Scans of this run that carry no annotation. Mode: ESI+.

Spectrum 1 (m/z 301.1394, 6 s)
    301.1393 [999]
    257.0447 [129]
    254.9273 [75]
    254.8856 [206]
    253.8794 [67]
    241.1192 [83]
    236.8761 [69]
    226.8924 [79]
    218.9346 [42]
    188.0822 [66]
    175.0040 [75]
    159.1935 [71]
    150.0089 [34]
    147.0337 [39]
    143.1826 [37]

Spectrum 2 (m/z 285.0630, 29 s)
    285.0617 [320]
    261.8938 [308]
    257.0671 [405]
    256.8866 [136]
    243.9199 [121]
    243.8807 [153]
    238.9142 [289]
    238.8763 [165]
    233.8977 [351]
    231.9172 [59]
    228.8920 [102]
    221.0314 [192]
    220.9041 [999]
    220.8836 [54]
    217.8945 [70]
    213.9510 [37]
    210.9200 [202]
    210.8815 [65]
    203.0209 [847]
    202.8941 [162]
    192.9095 [297]
    186.1190 [61]
    185.0106 [456]
    159.0315 [222]
    141.0212 [67]
    126.8828 [31]
    124.9983 [35]
    121.0644 [31]

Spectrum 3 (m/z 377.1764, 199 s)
    377.1715 [999]
    359.1573 [107]
    359.1186 [79]
    345.1431 [97]
    345.1096 [46]
    341.1367 [45]
    336.1402 [71]
    336.1060 [40]
    331.1525 [52]
    331.1153 [49]
    317.1469 [34]
    313.1388 [45]
    313.1027 [42]
    299.1260 [29]
    285.1097 [34]
    271.0935 [49]
    267.1357 [32]
    257.1149 [33]
    253.1201 [30]
    243.0994 [34]
    241.1203 [34]
    239.1044 [35]
    229.1204 [28]
    227.1048 [30]
    215.1051 [29]
    213.0890 [35]
    157.0997 [32]
    148.0366 [47]

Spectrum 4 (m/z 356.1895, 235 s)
    339.1412 [999]
    339.1060 [352]
    338.1559 [404]
    338.1208 [399]
    324.1415 [275]
    324.1055 [488]
    321.1669 [199]
    321.1307 [980]
    321.0961 [350]
    310.1246 [275]
    306.0945 [251]
    303.1206 [352]
    296.1095 [289]
    293.1360 [483]
    293.1001 [230]
    279.1200 [202]
    278.0988 [257]
    275.1259 [536]
    264.0832 [217]
    261.1098 [318]
    257.1148 [242]
    250.1055 [237]
    247.0952 [206]
    243.0997 [188]
    233.1151 [254]
    229.1202 [182]
    215.1051 [207]
    161.0796 [380]

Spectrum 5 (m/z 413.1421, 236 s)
    413.1383 [999]
    396.1311 [354]
    395.1687 [478]
    395.1291 [989]
    381.1111 [358]
    377.1568 [649]
    377.1193 [755]
    367.1333 [501]
    363.1037 [561]
    359.1453 [355]
    349.1614 [366]
    349.1255 [888]
    345.0938 [355]
    335.1097 [740]
    331.1513 [353]
    331.1148 [428]
    317.1351 [421]
    317.0992 [709]
    303.1196 [394]
    289.1041 [641]
    275.0894 [383]
    271.0946 [464]
    257.1153 [411]
    257.0791 [387]
    245.1154 [480]
    243.0998 [526]
    227.1050 [355]
    215.1051 [357]

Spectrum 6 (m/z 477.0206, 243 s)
    477.0195 [999]
    460.1567 [25]
    459.2036 [42]
    459.1653 [107]
    459.1277 [70]
    445.1574 [65]
    445.1154 [26]
    441.1876 [34]
    441.1518 [47]
    436.1601 [39]
    436.1236 [32]
    431.1687 [48]
    431.1305 [42]
    427.1392 [26]
    423.1414 [32]
    413.1568 [44]
    399.1443 [23]
    399.1086 [32]
    381.1318 [27]
    371.1477 [26]
    367.1506 [29]
    353.1362 [29]
    339.1211 [24]
    337.1407 [28]
    276.9698 [922]
    271.0941 [23]
    169.0303 [36]
    150.0663 [100]

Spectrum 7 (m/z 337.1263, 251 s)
    337.1216 [999]
    319.1519 [300]
    319.1122 [330]
    301.1412 [260]
    301.1039 [155]
    291.1561 [168]
    291.1189 [303]
    291.0472 [178]
    277.1022 [214]
    273.1461 [246]
    273.1095 [281]
    273.0376 [194]
    259.1301 [160]
    259.0937 [256]
    255.1362 [150]
    245.1153 [236]
    231.1360 [195]
    231.0998 [256]
    227.1050 [163]
    217.1208 [185]
    217.0843 [175]
    213.0892 [182]
    203.1050 [213]
    199.1101 [161]
    189.0895 [168]
    185.0946 [165]
    173.0947 [151]
    157.0996 [156]

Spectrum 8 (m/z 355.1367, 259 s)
    355.1332 [999]
    337.1591 [281]
    337.1242 [755]
    323.1101 [305]
    319.1503 [280]
    319.1149 [520]
    309.1299 [490]
    305.0990 [549]
    295.1133 [320]
    291.1202 [697]
    277.1047 [648]
    273.1103 [364]
    263.1253 [323]
    263.0889 [347]
    259.0945 [604]
    249.1101 [537]
    245.1151 [362]
    245.0788 [312]
    235.0948 [315]
    231.0998 [668]
    217.1206 [310]
    217.0840 [449]
    213.0894 [298]
    203.1049 [448]
    189.0893 [407]
    187.1105 [305]
    175.0739 [316]
    173.0947 [282]

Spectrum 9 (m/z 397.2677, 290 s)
    397.2673 [999]
    379.2562 [301]
    379.1730 [94]
    379.1361 [86]
    365.1191 [52]
    361.1620 [62]
    361.1251 [49]
    351.1405 [57]
    347.1094 [56]
    337.1248 [53]
    333.1669 [49]
    333.1300 [66]
    319.1501 [45]
    319.1151 [83]
    315.1566 [47]
    305.1351 [39]
    305.0984 [40]
    301.1410 [54]
    301.1053 [59]
    291.1205 [42]
    287.1259 [47]
    277.1050 [40]
    273.1464 [43]
    273.1098 [68]
    259.1310 [43]
    259.0941 [55]
    245.1151 [54]
    231.1000 [47]

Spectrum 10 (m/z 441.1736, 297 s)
    424.1629 [458]
    423.1626 [999]
    423.1250 [344]
    409.1436 [500]
    406.1547 [489]
    405.1519 [895]
    395.1671 [421]
    391.1364 [894]
    377.1566 [711]
    373.1259 [526]
    363.1403 [628]
    359.1460 [348]
    349.1246 [525]
    345.1310 [856]
    331.1155 [508]
    327.1201 [434]
    317.1350 [615]
    317.1003 [368]
    313.1052 [385]
    303.1204 [654]
    299.1255 [472]
    289.1048 [344]
    285.1099 [600]
    275.1260 [349]
    257.1154 [518]
    245.1156 [351]
    243.0999 [365]
    241.1205 [347]

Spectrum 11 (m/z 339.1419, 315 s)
    339.1388 [999]
    321.1664 [425]
    321.1305 [410]
    307.1142 [264]
    303.1570 [246]
    293.1357 [354]
    289.1043 [273]
    279.1197 [362]
    275.1621 [240]
    275.1258 [297]
    261.1462 [186]
    261.1100 [492]
    247.1311 [194]
    247.0944 [233]
    243.1360 [190]
    243.0996 [232]
    233.1152 [424]
    229.1204 [199]
    219.0998 [340]
    215.1050 [303]
    205.1207 [230]
    205.0843 [209]
    201.0894 [273]
    191.1052 [248]
    187.1100 [199]
    187.0740 [183]
    177.0895 [178]
    173.0947 [349]

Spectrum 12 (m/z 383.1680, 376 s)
    383.1642 [844]
    365.1551 [757]
    351.1403 [775]
    347.1819 [419]
    337.1599 [463]
    333.1656 [342]
    333.1305 [589]
    323.1456 [582]
    319.1509 [501]
    305.1360 [999]
    291.1205 [652]
    287.1619 [355]
    287.1258 [676]
    273.1103 [616]
    263.1254 [476]
    259.1309 [559]
    259.0948 [342]
    245.1153 [753]
    241.1202 [355]
    231.1362 [384]
    231.1000 [517]
    227.1049 [473]
    219.1005 [371]
    217.1208 [474]
    217.0846 [360]
    203.1052 [478]
    191.1053 [371]
    157.1000 [368]

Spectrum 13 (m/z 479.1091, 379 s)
    479.1081 [999]
    461.2139 [272]
    461.1767 [299]
    447.1624 [267]
    443.2029 [210]
    443.1664 [158]
    433.1829 [114]
    429.1834 [198]
    429.1515 [190]
    419.1668 [138]
    415.1720 [123]
    401.1926 [146]
    401.1566 [216]
    397.1988 [115]
    387.1412 [97]
    383.1833 [114]
    383.1458 [129]
    373.1615 [97]
    369.1666 [127]
    369.1287 [116]
    359.1466 [106]
    355.1514 [138]
    341.1360 [133]
    327.1214 [102]
    323.1267 [110]
    203.1048 [106]
    157.1001 [111]
    148.0367 [110]

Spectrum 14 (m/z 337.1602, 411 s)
    337.1598 [999]
    319.1877 [68]
    319.1519 [89]
    305.1721 [39]
    305.1355 [74]
    301.1775 [42]
    301.1416 [46]
    296.1142 [44]
    291.1568 [71]
    287.1262 [54]
    277.1409 [75]
    273.1469 [66]
    273.0969 [54]
    259.1309 [104]
    245.1523 [44]
    245.1154 [54]
    241.1205 [46]
    235.1308 [82]
    231.1363 [77]
    217.1208 [68]
    217.0842 [40]
    213.1257 [51]
    203.1051 [60]
    199.1099 [47]
    189.0894 [40]
    171.1156 [47]
    157.0999 [46]
    151.0741 [40]

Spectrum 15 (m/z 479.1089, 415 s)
    479.1079 [999]
    461.2144 [169]
    461.1771 [134]
    447.1617 [148]
    443.2029 [95]
    429.1873 [124]
    429.1520 [105]
    419.1676 [89]
    415.2084 [100]
    415.1718 [84]
    401.1933 [93]
    401.1592 [95]
    387.1781 [79]
    383.1828 [78]
    383.1463 [77]
    369.1657 [94]
    359.1458 [77]
    341.1359 [86]
    251.1235 [227]
    217.1206 [83]
    211.1463 [102]
    171.1154 [79]
    161.0948 [85]
    157.1000 [92]
    148.0390 [91]
    143.0843 [110]
    133.1003 [109]
    129.0688 [78]

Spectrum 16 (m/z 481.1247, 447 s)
    481.1238 [999]
    463.1941 [77]
    449.1784 [99]
    445.2186 [68]
    445.1817 [79]
    431.2035 [51]
    431.1671 [65]
    417.1518 [47]
    403.1716 [56]
    371.1460 [48]
    287.1980 [74]
    283.1310 [50]
    213.1256 [47]
    185.1309 [48]
    179.1053 [91]
    173.1309 [51]
    171.1155 [72]
    165.0895 [49]
    161.0944 [47]
    159.1157 [87]
    147.1155 [60]
    147.0793 [56]
    145.1002 [77]
    143.0691 [77]
    143.0514 [94]
    135.0792 [55]
    133.1000 [76]
    131.0844 [67]

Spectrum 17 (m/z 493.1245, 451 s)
    493.1238 [999]
    475.2291 [70]
    475.1930 [50]
    461.2147 [47]
    461.1769 [72]
    457.2191 [40]
    443.1670 [47]
    383.1824 [41]
    285.1819 [44]
    225.1614 [40]
    217.1207 [42]
    211.1464 [83]
    183.1149 [43]
    177.0898 [51]
    173.1307 [43]
    171.1156 [45]
    169.0997 [54]
    159.1155 [41]
    157.0998 [93]
    155.0841 [45]
    148.0343 [46]
    145.1001 [56]
    143.0844 [75]
    135.0794 [42]
    133.1002 [73]
    133.0670 [39]
    131.0845 [74]
    129.0686 [43]

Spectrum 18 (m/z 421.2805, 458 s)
    403.2695 [39]
    403.2085 [101]
    403.1718 [50]
    389.1925 [48]
    389.1566 [74]
    386.2426 [45]
    385.1980 [53]
    378.2367 [57]
    375.2125 [41]
    371.1826 [57]
    371.1455 [38]
    361.1975 [42]
    361.1595 [46]
    360.2273 [58]
    357.2031 [37]
    343.1875 [59]
    343.1513 [52]
    329.1711 [50]
    325.1769 [46]
    315.1565 [45]
    289.2909 [471]
    288.2872 [128]
    283.1675 [44]
    280.2610 [167]
    271.2801 [81]
    262.2507 [999]
    245.2243 [49]
    142.0251 [64]

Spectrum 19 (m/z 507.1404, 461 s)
    507.1394 [999]
    489.2450 [49]
    489.2085 [90]
    475.1918 [61]
    471.2339 [41]
    471.1986 [41]
    457.1826 [45]
    443.2024 [37]
    429.1892 [39]
    397.1622 [37]
    313.2137 [50]
    199.1464 [37]
    189.1259 [42]
    187.1101 [45]
    185.1307 [44]
    175.1102 [37]
    173.1310 [42]
    171.1154 [80]
    169.0997 [41]
    161.0947 [51]
    159.1155 [42]
    157.0999 [60]
    147.1155 [49]
    145.1000 [76]
    143.0843 [63]
    133.1003 [67]
    131.0845 [85]
    129.0687 [57]

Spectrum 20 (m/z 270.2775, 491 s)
    270.2770 [614]
    214.1104 [573]
    158.0482 [999]

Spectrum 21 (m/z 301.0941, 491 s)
    283.1670 [999]
    283.1315 [825]
    269.1722 [528]
    255.1721 [682]
    255.1357 [627]
    251.1254 [417]
    241.1557 [574]
    241.1205 [905]
    241.0835 [392]
    237.1616 [407]
    227.1409 [402]
    227.1048 [493]
    223.1673 [385]
    223.1309 [682]
    213.1253 [551]
    199.1099 [457]
    195.1149 [461]
    191.1048 [416]
    173.0942 [497]
    171.1150 [504]
    163.1102 [428]
    159.1156 [441]
    157.1000 [452]
    155.0689 [373]
    148.0339 [428]
    145.0999 [587]
    133.1000 [432]
    121.0999 [437]

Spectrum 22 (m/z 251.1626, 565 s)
    251.1638 [999]
    233.1519 [206]
    223.1675 [324]
    219.1727 [157]
    219.1364 [142]
    201.1621 [216]
    195.1727 [569]
    195.1003 [172]
    191.1416 [172]
    191.1050 [144]
    187.1465 [142]
    177.1623 [262]
    173.1312 [257]
    159.1156 [187]
    153.0899 [174]
    149.1316 [170]
    149.0951 [199]
    145.1000 [375]
    139.0744 [195]
    137.0950 [164]
    135.1158 [454]
    135.0795 [205]
    133.1003 [203]
    131.0845 [275]
    125.0589 [216]
    123.1161 [209]
    123.0794 [142]
    121.1003 [471]

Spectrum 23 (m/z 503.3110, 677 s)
    486.3479 [664]
    485.3585 [999]
    462.2996 [725]
    459.3781 [667]
    436.5007 [614]
    415.3573 [587]
    382.1027 [698]
    373.6682 [713]
    359.2010 [680]
    344.6655 [788]
    328.0942 [676]
    314.8931 [581]
    285.2030 [846]
    212.0495 [639]
    207.8925 [527]

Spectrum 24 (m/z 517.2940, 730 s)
    517.2922 [999]
    312.0980 [14]
    311.0905 [8]
    285.0616 [13]
    244.0356 [135]
    216.9997 [18]
    193.9837 [13]
    175.9735 [25]

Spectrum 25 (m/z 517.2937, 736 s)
    517.2927 [999]
    505.8193 [12]
    455.3896 [12]
    445.4220 [11]
    437.2387 [10]
    388.6659 [11]
    336.2055 [11]
    312.0974 [19]
    311.0906 [19]
    277.0614 [10]
    244.0357 [116]
    216.9997 [18]
    215.9922 [13]
    193.9846 [16]
    175.9734 [21]
    148.0818 [8]
    148.0548 [18]
    148.0492 [20]
    148.0432 [26]
    148.0370 [47]
    148.0307 [24]
    148.0248 [22]
    148.0190 [14]

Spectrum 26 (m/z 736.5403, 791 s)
    736.5499 [327]
    716.3620 [75]
    663.4482 [999]
    654.2306 [90]
    607.3868 [824]
    582.7463 [66]
    551.3238 [785]
    516.7592 [82]
    495.2623 [972]
    461.5377 [71]
    460.6597 [47]
    455.1107 [78]
    439.2011 [197]
    305.2694 [73]
    288.1643 [68]
    277.1398 [72]
    198.0884 [80]
    171.8176 [74]

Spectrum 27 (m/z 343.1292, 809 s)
    343.1287 [999]
    295.9462 [211]
    284.2734 [185]

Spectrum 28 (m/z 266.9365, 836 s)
    266.9357 [338]
    261.9310 [86]
    249.1465 [53]
    244.0473 [87]
    243.9200 [649]
    238.9405 [55]
    238.9147 [193]
    233.9363 [94]
    226.1575 [79]
    226.0369 [472]
    225.9101 [191]
    221.0314 [152]
    220.9043 [999]
    215.9257 [201]
    210.9200 [360]
    208.0263 [142]
    203.0212 [520]
    202.8938 [190]
    192.9096 [481]
    189.0889 [52]
    185.0107 [261]
    182.0476 [86]
    174.8991 [150]
    161.0945 [45]
    159.0316 [127]
    156.8886 [84]
    141.0211 [68]
    133.1001 [43]

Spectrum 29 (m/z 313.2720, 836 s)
    313.2710 [999]
    310.1143 [83]
    289.9240 [162]
    271.9149 [692]
    266.9088 [344]
    261.9297 [117]
    257.2470 [92]
    248.8984 [759]
    248.8762 [120]
    243.9196 [196]
    238.9139 [114]
    230.8885 [150]
    220.9038 [317]
    215.9256 [300]
    210.9195 [161]
    201.1253 [94]
    192.9090 [612]
    183.1149 [107]
    174.8985 [204]
    148.0627 [104]
    148.0570 [87]
    148.0515 [144]
    148.0450 [172]
    148.0393 [300]
    148.0324 [283]
    148.0266 [221]
    148.0204 [151]
    148.0149 [88]

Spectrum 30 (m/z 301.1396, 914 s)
    301.1388 [999]
    296.3172 [68]
    283.1675 [96]
    270.9835 [36]
    263.8719 [76]
    254.9311 [67]
    236.9180 [81]
    226.0839 [48]
    204.0500 [73]
    192.7782 [38]
    191.0604 [78]
    160.1725 [37]
    148.0454 [142]
    148.0404 [132]
    148.0344 [241]
    148.0290 [86]
    148.0239 [110]
    125.9714 [30]
    125.1383 [29]

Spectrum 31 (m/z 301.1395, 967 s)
    301.1389 [999]
    286.8948 [78]
    266.1292 [86]
    265.8146 [70]
    244.9228 [95]
    236.9198 [110]
    225.1105 [76]
    224.2142 [75]
    161.1311 [37]
    123.1159 [39]
    122.8698 [36]

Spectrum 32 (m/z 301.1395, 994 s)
    301.1389 [999]
    276.2091 [78]
    254.8855 [108]
    245.0779 [92]
    244.9209 [91]
    236.9196 [86]
    219.8517 [80]
    208.8809 [86]
    198.2122 [56]
    139.1111 [39]

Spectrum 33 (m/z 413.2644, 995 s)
    413.2635 [999]
    408.0880 [58]
    398.9642 [59]
    395.3641 [59]
    343.3004 [63]
    323.7863 [49]
    301.1389 [148]
    297.8499 [61]
    291.0964 [60]
    287.3508 [57]
    239.7492 [49]
    216.0392 [57]
    216.0258 [60]
    204.9320 [57]
    175.9592 [56]
    148.1312 [34]
    148.0482 [78]
    148.0381 [183]
    148.0321 [97]
    148.0273 [95]
    127.0474 [25]

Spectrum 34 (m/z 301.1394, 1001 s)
    301.1389 [999]
    276.2885 [70]
    274.8931 [61]
    260.7227 [77]
    236.9182 [64]
    227.1688 [55]
    212.1328 [69]
    199.1104 [73]
    188.1642 [66]
    138.8622 [53]
    128.0197 [31]

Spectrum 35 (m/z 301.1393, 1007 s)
    301.1389 [999]
    282.1712 [99]
    281.6941 [92]
    236.9191 [157]
    209.1860 [88]
    148.9074 [49]

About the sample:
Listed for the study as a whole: Synechococcus, environmental samples
Instrument: Orbitrap Fusion
Preparation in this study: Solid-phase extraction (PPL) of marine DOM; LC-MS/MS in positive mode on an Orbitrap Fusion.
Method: positive mode MS2, Orbitrap Fusion
Material: marine DOM (PPL extract)
Study: DOM Interlab-LCMS 2021 - lab20
